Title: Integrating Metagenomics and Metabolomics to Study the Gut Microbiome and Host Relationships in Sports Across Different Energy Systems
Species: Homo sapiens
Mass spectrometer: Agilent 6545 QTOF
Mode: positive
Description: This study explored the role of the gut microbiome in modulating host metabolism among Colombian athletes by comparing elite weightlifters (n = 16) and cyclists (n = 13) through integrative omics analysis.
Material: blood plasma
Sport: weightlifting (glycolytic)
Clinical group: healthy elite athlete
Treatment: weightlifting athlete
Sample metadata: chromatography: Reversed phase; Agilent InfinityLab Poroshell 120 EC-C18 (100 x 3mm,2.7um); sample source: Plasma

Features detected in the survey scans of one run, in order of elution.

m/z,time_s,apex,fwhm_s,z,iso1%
584.489,843,1.6e3,5,-,-
511.285,843,1.6e3,4,-,-
145.101,843,1.3e3,7,-,-
109.065,844,8.6e3,4,-,-
169.086,844,6.4e3,4,-,-
77.039,844,5.8e3,6,-,-
107.086,844,5.5e3,6,-,-
123.081,844,5.5e3,4,-,-
99.080,844,5.1e3,4,-,-
187.097,844,4.9e3,4,-,-
587.216,844,4.9e3,4,-,-
87.081,844,4.8e3,5,-,-
135.080,844,4.8e3,6,-,-
85.029,844,4.6e3,4,-,-
194.118,844,4.5e3,59,-,-
57.070,844,4.4e3,8,-,-
333.170,844,4.3e3,4,-,-
117.070,844,4.2e3,4,-,-
251.128,844,4.1e3,4,-,-
247.133,844,4.1e3,4,-,-
141.091,844,4.0e3,4,-,-
187.112,844,4.0e3,4,-,-
81.070,844,3.9e3,7,-,-
57.034,844,3.8e3,4,-,-
93.070,844,3.7e3,6,-,-
335.186,844,3.5e3,4,-,-
117.055,844,3.4e3,5,-,-
99.044,844,3.3e3,4,-,-
103.076,844,3.3e3,4,-,-
107.049,844,3.2e3,55,-,-
102.091,844,3.2e3,6,-,-
103.039,844,3.0e3,4,-,-
544.362,844,2.9e3,5,-,-
69.034,844,2.8e3,4,-,-
71.050,844,2.8e3,4,-,-
83.086,844,2.7e3,6,-,-
221.117,844,2.7e3,4,-,-
625.396,844,2.7e3,4,-,-
143.107,844,2.7e3,6,-,-
134.127,844,2.6e3,4,-,-
150.112,844,2.5e3,7,-,-
73.029,844,2.3e3,4,-,-
91.054,844,2.2e3,4,-,-
543.344,844,2.1e3,4,-,-
55.054,844,2.0e3,7,-,-
129.055,844,1.8e3,4,-,-
121.040,844,1.6e3,34,-,-
572.360,844,1.2e3,5,-,-
159.117,844,1.2e3,7,-,-
574.375,845,1.4e3,4,-,-
746.566,846,7.3e3,12,-,-
77.941,846,5.0e3,109,-,-
863.507,846,1.2e3,8,-,-
281.052,847,6.7e3,5,-,-
618.421,847,3.6e3,8,-,-
459.306,847,2.1e3,9,-,-
282.052,847,2.0e3,9,-,-
207.175,847,1.6e3,7,-,-
702.538,848,8.5e3,8,-,-
449.363,848,5.3e3,6,1,33
299.259,848,3.0e3,12,-,-
283.264,848,1.8e3,34,-,-
620.495,848,1.6e3,29,-,-
150.027,848,1.5e3,16,-,-
448.349,848,1.5e3,8,-,-
461.322,848,1.4e3,4,-,-
57.935,849,3.7e3,62,-,-
383.204,849,1.7e3,30,-,-
79.939,849,1.3e3,10,-,-
774.652,849,1.2e3,7,-,-
344.262,850,4.1e3,7,-,-
524.451,850,1.6e3,9,-,-
71.940,850,1.6e3,5,-,-
577.408,850,1.5e3,6,-,-
743.613,850,1.2e3,7,-,-
121.064,851,4.4e3,11,-,-
251.047,851,4.3e3,4,-,-
85.942,851,3.9e3,33,-,-
281.154,851,3.1e3,3,-,-
678.506,851,2.5e3,86,1,59
309.203,851,1.8e3,12,-,-
902.483,851,1.2e3,26,-,-
465.356,852,6.8e3,5,1,40
297.082,852,6.0e3,6,-,-
225.043,852,5.5e3,10,-,-
371.102,852,5.3e3,5,1,34
445.121,852,4.2e3,9,-,-
425.365,852,4.1e3,4,-,-
574.396,852,3.8e3,7,-,-
352.339,852,3.6e3,17,-,-
207.033,852,2.7e3,5,-,-
355.070,852,2.6e3,7,-,-
59.930,852,1.6e3,69,-,-
921.460,852,1.6e3,7,-,-
575.503,852,1.3e3,9,-,-
281.051,853,7.7e3,5,-,-
335.295,853,6.7e3,7,1,32
485.329,853,3.5e3,7,-,-
485.354,853,3.1e3,11,-,-
575.395,853,2.8e3,6,-,-
